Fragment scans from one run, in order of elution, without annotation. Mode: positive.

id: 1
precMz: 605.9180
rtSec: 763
peaks:
  - [164.818, 52]
  - [226.955, 88]
  - [226.986, 47]
  - [265.964, 93]
  - [284.294, 100]
  - [336.969, 46]
  - [370.758, 50]
  - [448.395, 58]
  - [573.452, 45]
  - [604.402, 72]

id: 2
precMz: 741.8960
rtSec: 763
peaks:
  - [158.963, 43]
  - [187.996, 40]
  - [226.959, 74]
  - [265.968, 100]
  - [333.950, 51]
  - [362.924, 39]
  - [406.313, 40]
  - [522.336, 40]
  - [715.754, 32]
  - [739.651, 43]

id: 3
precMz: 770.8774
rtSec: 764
peaks:
  - [66.051, 7]
  - [158.965, 7]
  - [226.951, 100]
  - [228.949, 9]
  - [294.930, 16]
  - [302.233, 7]
  - [362.924, 44]
  - [430.914, 28]
  - [432.913, 9]
  - [498.901, 7]

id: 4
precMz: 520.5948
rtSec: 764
peaks:
  - [126.020, 49]
  - [179.061, 46]
  - [242.241, 42]
  - [270.302, 67]
  - [276.873, 38]
  - [339.183, 38]
  - [409.230, 41]
  - [449.193, 45]
  - [517.388, 43]
  - [518.368, 100]

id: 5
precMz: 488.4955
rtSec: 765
peaks:
  - [153.048, 72]
  - [158.873, 82]
  - [158.965, 100]
  - [158.986, 66]
  - [216.923, 69]
  - [226.943, 93]
  - [226.967, 80]
  - [265.968, 73]
  - [341.089, 69]
  - [343.241, 63]

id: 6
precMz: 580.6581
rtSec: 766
peaks:
  - [226.951, 40]
  - [254.284, 90]
  - [268.309, 37]
  - [282.315, 100]
  - [283.316, 48]
  - [308.907, 32]
  - [492.556, 60]
  - [493.532, 32]
  - [493.573, 44]
  - [512.556, 39]

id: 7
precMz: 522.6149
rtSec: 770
peaks:
  - [111.997, 23]
  - [139.035, 22]
  - [140.148, 25]
  - [165.100, 23]
  - [271.307, 21]
  - [305.151, 23]
  - [385.174, 26]
  - [400.247, 23]
  - [500.325, 24]
  - [520.583, 100]

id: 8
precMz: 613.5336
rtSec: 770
peaks:
  - [158.968, 100]
  - [161.025, 42]
  - [242.916, 35]
  - [480.827, 37]
  - [560.848, 36]
  - [568.369, 40]
  - [595.522, 50]
  - [596.502, 69]
  - [611.318, 37]
  - [613.529, 54]

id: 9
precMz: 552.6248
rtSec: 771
peaks:
  - [226.264, 45]
  - [226.948, 45]
  - [227.259, 34]
  - [254.288, 100]
  - [256.301, 34]
  - [282.320, 92]
  - [284.317, 29]
  - [313.183, 44]
  - [465.528, 29]
  - [550.619, 31]

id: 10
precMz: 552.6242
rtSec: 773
peaks:
  - [216.920, 27]
  - [226.250, 20]
  - [240.267, 21]
  - [254.282, 50]
  - [282.312, 100]
  - [283.319, 27]
  - [296.323, 23]
  - [464.533, 22]
  - [465.531, 26]
  - [550.623, 43]

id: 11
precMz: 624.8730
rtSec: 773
peaks:
  - [158.967, 38]
  - [216.919, 47]
  - [218.918, 28]
  - [218.934, 30]
  - [226.951, 100]
  - [227.957, 28]
  - [271.137, 27]
  - [621.409, 28]
  - [621.867, 27]
  - [622.452, 30]

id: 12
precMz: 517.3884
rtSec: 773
peaks:
  - [158.974, 59]
  - [193.092, 54]
  - [207.095, 54]
  - [226.948, 100]
  - [309.166, 57]
  - [329.045, 55]
  - [415.181, 53]
  - [460.315, 53]
  - [514.426, 49]
  - [515.357, 48]

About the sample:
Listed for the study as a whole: Acropora yongei, Pocillopora damicornis, Bryopsis, Halimeda
Instrument: maXis
Run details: method: maXis instrument
Study: coral-algae laboratory interaction experiments
Keywords: coral, algae
Repository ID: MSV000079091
